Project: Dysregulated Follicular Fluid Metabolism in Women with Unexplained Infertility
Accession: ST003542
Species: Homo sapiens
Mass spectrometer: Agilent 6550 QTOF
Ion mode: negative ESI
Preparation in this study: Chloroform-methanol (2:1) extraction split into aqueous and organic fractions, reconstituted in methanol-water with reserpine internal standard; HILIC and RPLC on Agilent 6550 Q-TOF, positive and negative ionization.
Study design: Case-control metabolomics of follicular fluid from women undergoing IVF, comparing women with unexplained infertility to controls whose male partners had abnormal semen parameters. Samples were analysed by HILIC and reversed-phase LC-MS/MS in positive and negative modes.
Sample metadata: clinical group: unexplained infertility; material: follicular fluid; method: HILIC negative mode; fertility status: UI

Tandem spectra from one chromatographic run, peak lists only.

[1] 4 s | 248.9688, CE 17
- 117.0242 / 19
- 117.9536 / 19
- 248.9692 / 999

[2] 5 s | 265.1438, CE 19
- 101.0097 / 27
- 111.0055 / 48
- 113.0123 / 69
- 120.0077 / 20
- 136.0058 / 32
- 143.0142 / 28
- 144.0561 / 20
- 202.9916 / 37
- 235.0000 / 17
- 265.1450 / 999

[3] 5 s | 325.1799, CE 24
- 119.0488 / 32
- 141.1414 / 26
- 170.0020 / 40
- 183.0089 / 546
- 184.0142 / 110
- 198.0350 / 28
- 238.0458 / 65
- 254.0202 / 29
- 306.9770 / 25
- 325.1803 / 999

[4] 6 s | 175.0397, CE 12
- 101.0036 / 56
- 103.0182 / 30
- 109.0077 / 43
- 119.0137 / 109
- 120.0155 / 82
- 130.0384 / 21
- 143.0091 / 51
- 146.0267 / 28
- 149.0048 / 22
- 175.0406 / 999

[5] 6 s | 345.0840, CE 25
- 119.0144 / 999
- 119.0443 / 199
- 143.0175 / 160
- 147.0768 / 166
- 185.0084 / 183
- 217.0965 / 196
- 218.0392 / 188
- 245.0923 / 825
- 248.9685 / 542
- 306.9951 / 252

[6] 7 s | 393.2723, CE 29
- 112.9810 / 204
- 121.0626 / 230
- 129.0120 / 180
- 134.9971 / 194
- 208.9935 / 199
- 212.0046 / 173
- 229.0025 / 239
- 246.9773 / 168
- 337.1964 / 233
- 339.1967 / 999

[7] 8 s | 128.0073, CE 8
- 113.0544 / 260
- 128.0076 / 999

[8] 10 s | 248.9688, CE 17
- 108.0203 / 5
- 117.8874 / 9
- 122.0545 / 8
- 135.0005 / 12
- 152.9923 / 13
- 248.9686 / 999

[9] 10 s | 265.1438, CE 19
- 108.9822 / 35
- 139.0478 / 44
- 144.9895 / 27
- 146.0310 / 29
- 156.0003 / 42
- 178.9912 / 32
- 205.9997 / 32
- 218.0238 / 31
- 224.0786 / 40
- 265.1428 / 999

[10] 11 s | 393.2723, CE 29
- 136.9950 / 194
- 142.9883 / 192
- 169.0105 / 219
- 183.0103 / 330
- 222.0386 / 228
- 226.9828 / 274
- 248.9898 / 251
- 333.9962 / 195
- 339.1974 / 999
- 360.0435 / 174

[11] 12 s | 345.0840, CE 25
- 104.9919 / 171
- 119.0146 / 999
- 135.0044 / 226
- 166.1224 / 165
- 171.0046 / 171
- 233.1535 / 165
- 245.0906 / 356
- 248.9682 / 983
- 257.9353 / 166
- 300.0388 / 197

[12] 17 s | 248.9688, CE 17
- 149.9966 / 13
- 182.9835 / 23
- 248.9689 / 999

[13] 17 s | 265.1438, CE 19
- 109.0658 / 26
- 111.0054 / 91
- 161.9926 / 31
- 176.0724 / 41
- 190.9930 / 41
- 198.9931 / 16
- 207.0850 / 25
- 219.0031 / 49
- 223.1279 / 16
- 265.1445 / 999

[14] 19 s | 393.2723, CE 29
- 171.1372 / 341
- 234.9946 / 360
- 240.9870 / 467
- 264.9847 / 298
- 268.0322 / 266
- 278.9791 / 376
- 312.0114 / 248
- 332.9912 / 290
- 337.1943 / 325
- 339.1943 / 999

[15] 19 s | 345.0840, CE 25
- 119.0150 / 999
- 120.0161 / 234
- 155.9776 / 330
- 184.9992 / 257
- 245.0933 / 657
- 248.9681 / 924
- 275.0959 / 305
- 276.0394 / 258
- 277.0114 / 215
- 310.0526 / 240

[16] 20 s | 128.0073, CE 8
- 128.0066 / 999

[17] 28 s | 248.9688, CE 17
- 111.9870 / 10
- 117.0844 / 8
- 248.9692 / 999

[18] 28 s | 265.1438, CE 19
- 156.0202 / 45
- 158.9844 / 43
- 163.0589 / 73
- 179.9848 / 36
- 207.0849 / 69
- 216.9888 / 36
- 223.0706 / 53
- 232.0610 / 30
- 239.0365 / 32
- 265.1436 / 999

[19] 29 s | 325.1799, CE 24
- 119.0443 / 26
- 132.9898 / 24
- 145.9936 / 23
- 155.9761 / 39
- 183.0101 / 613
- 184.0143 / 70
- 189.0273 / 26
- 238.0475 / 56
- 250.0401 / 29
- 325.1801 / 999

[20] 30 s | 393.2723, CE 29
- 108.9860 / 268
- 131.9073 / 211
- 165.0787 / 278
- 196.0716 / 190
- 220.9862 / 161
- 230.0040 / 227
- 249.0289 / 181
- 255.2327 / 170
- 339.1952 / 999
- 376.9732 / 172

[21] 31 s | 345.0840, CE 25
- 101.0025 / 194
- 119.0137 / 999
- 120.0147 / 202
- 166.0598 / 272
- 174.9981 / 165
- 201.0518 / 166
- 245.0898 / 249
- 248.9402 / 210
- 248.9670 / 861
- 328.9716 / 164

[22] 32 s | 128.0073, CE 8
- 127.8913 / 78
- 128.0064 / 999

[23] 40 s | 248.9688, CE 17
- 166.0550 / 13
- 223.0550 / 11
- 235.9930 / 15
- 248.9682 / 999

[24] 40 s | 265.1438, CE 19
- 100.9571 / 60
- 101.0235 / 51
- 112.0051 / 34
- 120.9552 / 41
- 138.0150 / 44
- 141.9990 / 40
- 179.0431 / 62
- 216.9876 / 40
- 222.0482 / 51
- 265.1434 / 999

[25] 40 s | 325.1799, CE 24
- 142.1120 / 55
- 183.0089 / 600
- 184.0151 / 114
- 184.0304 / 38
- 190.9901 / 36
- 197.0252 / 74
- 198.0305 / 33
- 240.0539 / 31
- 267.1411 / 44
- 325.1790 / 999

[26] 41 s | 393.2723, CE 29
- 137.0595 / 159
- 143.0434 / 219
- 171.0047 / 198
- 175.0075 / 194
- 183.0093 / 410
- 216.8692 / 240
- 337.2012 / 159
- 339.1952 / 999
- 345.9878 / 261
- 374.9757 / 181

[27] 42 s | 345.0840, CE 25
- 119.0133 / 999
- 120.0433 / 233
- 141.0173 / 203
- 168.0448 / 243
- 231.0565 / 342
- 245.0920 / 344
- 248.9652 / 999
- 249.0281 / 252
- 266.9749 / 236
- 326.9598 / 219

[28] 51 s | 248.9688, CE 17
- 130.9888 / 17
- 248.9689 / 999

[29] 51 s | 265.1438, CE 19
- 114.0525 / 73
- 133.0856 / 37
- 141.0008 / 44
- 147.0252 / 67
- 150.0346 / 37
- 153.0177 / 62
- 196.9762 / 56
- 216.9814 / 40
- 237.0275 / 69
- 265.1439 / 999

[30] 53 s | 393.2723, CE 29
- 110.8877 / 188
- 141.0540 / 229
- 182.9779 / 187
- 183.0078 / 380
- 188.9938 / 248
- 257.1521 / 209
- 314.9680 / 194
- 332.9645 / 224
- 339.1936 / 999
- 357.0104 / 242

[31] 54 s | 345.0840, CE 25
- 102.0191 / 191
- 118.9911 / 222
- 119.0149 / 999
- 132.9852 / 215
- 170.9778 / 206
- 175.0143 / 206
- 245.0896 / 246
- 248.9695 / 778
- 268.9338 / 174
- 279.1588 / 213

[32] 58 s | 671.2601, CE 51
- 146.9839 / 999
- 175.0352 / 909
- 279.2863 / 563
- 316.9994 / 688
- 334.9827 / 470
- 336.1404 / 460
- 337.9751 / 459
- 438.9734 / 505
- 635.2723 / 473
- 637.2722 / 478

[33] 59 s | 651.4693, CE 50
- 187.9531 / 644
- 190.1302 / 608
- 202.9868 / 707
- 208.0034 / 686
- 265.1331 / 663
- 269.0159 / 574
- 283.2601 / 574
- 378.9720 / 869
- 443.9479 / 999
- 584.9919 / 666

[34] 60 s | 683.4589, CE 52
- 133.0101 / 681
- 141.0505 / 751
- 153.8668 / 769
- 270.0541 / 813
- 293.2058 / 999
- 318.9895 / 703
- 343.0107 / 841
- 466.2908 / 704
- 488.9664 / 876
- 599.9678 / 853

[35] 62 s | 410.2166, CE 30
- 181.1546 / 296
- 232.1052 / 304
- 306.9769 / 381
- 340.1713 / 578
- 351.9924 / 564
- 353.1846 / 275
- 353.9907 / 384
- 370.3503 / 333
- 374.2328 / 999
- 375.2452 / 876

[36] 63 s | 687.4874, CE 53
- 108.9859 / 719
- 118.0275 / 616
- 153.0307 / 669
- 184.9800 / 601
- 241.1514 / 999
- 255.0923 / 567
- 294.9741 / 640
- 300.9905 / 927
- 413.9883 / 670
- 491.0009 / 640

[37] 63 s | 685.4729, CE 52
- 191.0914 / 268
- 221.1359 / 279
- 311.1590 / 999
- 422.9834 / 533
- 447.1197 / 683
- 454.3105 / 277
- 457.9747 / 491
- 478.9623 / 355
- 515.0127 / 308
- 537.3434 / 303

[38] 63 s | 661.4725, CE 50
- 133.0268 / 999
- 161.0204 / 471
- 171.0775 / 280
- 175.0366 / 917
- 176.0380 / 392
- 248.9901 / 401
- 438.9734 / 281
- 460.0186 / 293
- 517.9825 / 326
- 575.5724 / 264

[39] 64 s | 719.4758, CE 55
- 110.8956 / 999
- 112.8913 / 621
- 125.0917 / 167
- 146.0180 / 176
- 202.9718 / 164
- 281.2453 / 195
- 307.8111 / 220
- 354.9679 / 172
- 401.9971 / 157
- 437.4148 / 180

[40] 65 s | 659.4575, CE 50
- 133.0258 / 261
- 134.0353 / 231
- 161.0214 / 292
- 175.0366 / 999
- 176.0409 / 135
- 178.0220 / 108
- 193.0457 / 182
- 411.3785 / 114
- 555.3955 / 108
- 588.4321 / 115

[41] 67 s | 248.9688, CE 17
- 157.0627 / 9
- 189.0579 / 16
- 207.0699 / 17
- 221.9695 / 27
- 247.2776 / 9
- 248.9693 / 999

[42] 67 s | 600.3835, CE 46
- 129.1005 / 351
- 140.0682 / 179
- 207.1476 / 183
- 224.1740 / 155
- 225.1572 / 210
- 242.1839 / 271
- 337.2571 / 999
- 338.2591 / 272
- 355.2653 / 536
- 564.4067 / 417

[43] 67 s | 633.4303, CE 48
- 133.0264 / 296
- 134.0348 / 245
- 160.0136 / 197
- 161.0224 / 206
- 175.0368 / 999
- 176.0366 / 101
- 383.3486 / 143
- 457.3253 / 98
- 541.3759 / 93
- 559.3979 / 232

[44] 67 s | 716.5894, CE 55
- 223.2034 / 85
- 253.2130 / 256
- 255.2284 / 111
- 265.2131 / 97
- 337.3427 / 999
- 338.3453 / 191
- 365.3363 / 130
- 383.3471 / 298
- 426.3900 / 117
- 438.3883 / 93

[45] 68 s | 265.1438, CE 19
- 139.9896 / 72
- 146.0574 / 77
- 153.0652 / 85
- 162.0302 / 91
- 193.0364 / 75
- 193.0610 / 134
- 200.9933 / 105
- 208.0489 / 180
- 225.0512 / 96
- 265.1442 / 999

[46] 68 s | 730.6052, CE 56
- 100.0380 / 366
- 118.0482 / 766
- 130.0474 / 397
- 253.2131 / 290
- 255.2302 / 153
- 265.2123 / 168
- 351.3583 / 999
- 352.3622 / 288
- 397.3637 / 297
- 440.4037 / 140

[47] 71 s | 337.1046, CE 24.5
- 223.0708 / 137
- 235.0712 / 173
- 279.0414 / 174
- 279.0631 / 736
- 280.0652 / 158
- 291.0601 / 430
- 292.0641 / 270
- 306.0853 / 195
- 307.0563 / 999
- 308.0592 / 450

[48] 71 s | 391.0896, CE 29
- 136.0126 / 300
- 150.0282 / 432
- 202.9820 / 296
- 268.0661 / 283
- 295.0587 / 646
- 306.0855 / 617
- 307.0569 / 894
- 310.0819 / 706
- 322.0859 / 999
- 323.0742 / 293

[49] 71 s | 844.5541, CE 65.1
- 168.0401 / 128
- 224.0658 / 119
- 255.2296 / 77
- 279.2280 / 118
- 283.2593 / 999
- 284.2624 / 124
- 303.2279 / 473
- 304.2316 / 73
- 305.2432 / 364
- 306.2461 / 66

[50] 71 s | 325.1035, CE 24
- 121.0241 / 206
- 149.0219 / 109
- 183.0086 / 261
- 185.0047 / 131
- 252.0373 / 102
- 267.0632 / 253
- 268.0641 / 120
- 295.0580 / 999
- 296.0603 / 165
- 310.0786 / 463

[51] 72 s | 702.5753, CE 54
- 130.0463 / 417
- 180.9827 / 485
- 253.2139 / 690
- 255.2260 / 999
- 280.0146 / 463
- 323.3252 / 719
- 324.3202 / 475
- 351.3230 / 753
- 369.3253 / 569
- 483.1283 / 361

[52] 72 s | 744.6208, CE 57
- 100.0380 / 178
- 118.0482 / 451
- 130.0473 / 414
- 253.2122 / 135
- 255.2265 / 609
- 279.2288 / 123
- 281.2448 / 999
- 282.2447 / 313
- 365.3718 / 150
- 372.2721 / 117

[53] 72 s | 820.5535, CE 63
- 168.0401 / 84
- 224.0660 / 64
- 255.2272 / 55
- 279.2288 / 999
- 280.2322 / 247
- 281.2449 / 312
- 282.2480 / 51
- 283.2592 / 497
- 284.2635 / 90
- 307.2583 / 85

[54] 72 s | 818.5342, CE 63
- 168.0393 / 76
- 224.0664 / 63
- 255.2286 / 192
- 279.2290 / 999
- 280.2322 / 158
- 281.2445 / 195
- 282.2471 / 36
- 283.2596 / 279
- 284.2630 / 37
- 305.2440 / 134

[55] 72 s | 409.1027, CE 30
- 150.0050 / 173
- 150.0277 / 376
- 162.0291 / 618
- 163.0348 / 143
- 165.0526 / 999
- 166.0551 / 130
- 177.0530 / 683
- 192.9783 / 123
- 194.0465 / 168
- 208.0381 / 122

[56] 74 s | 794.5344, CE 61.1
- 168.0398 / 80
- 224.0659 / 76
- 255.2287 / 584
- 256.2310 / 133
- 279.2296 / 401
- 280.2326 / 113
- 281.2453 / 999
- 282.2490 / 194
- 283.2570 / 35

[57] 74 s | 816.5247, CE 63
- 168.0401 / 239
- 224.0659 / 165
- 255.2300 / 794
- 256.2331 / 125
- 279.2295 / 999
- 280.2326 / 134
- 281.2449 / 330
- 283.2568 / 123
- 303.2285 / 292
- 305.2458 / 271

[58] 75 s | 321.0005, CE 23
- 121.0261 / 364
- 151.0244 / 475
- 152.0329 / 999
- 153.0351 / 87
- 176.0316 / 128
- 225.0518 / 106
- 247.0430 / 78
- 251.0672 / 103
- 253.0797 / 95
- 295.0576 / 124

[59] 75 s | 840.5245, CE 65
- 168.0401 / 178
- 224.0651 / 166
- 255.2297 / 999
- 256.2323 / 152
- 279.2278 / 179
- 281.2440 / 264
- 283.2549 / 166
- 303.2290 / 298
- 305.2459 / 88
- 329.2440 / 185

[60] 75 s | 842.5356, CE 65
- 168.0395 / 266
- 224.0656 / 160
- 255.2281 / 320
- 256.2310 / 78
- 281.2445 / 170
- 283.2601 / 999
- 284.2665 / 71
- 303.2285 / 375
- 305.2440 / 231
- 329.2431 / 77
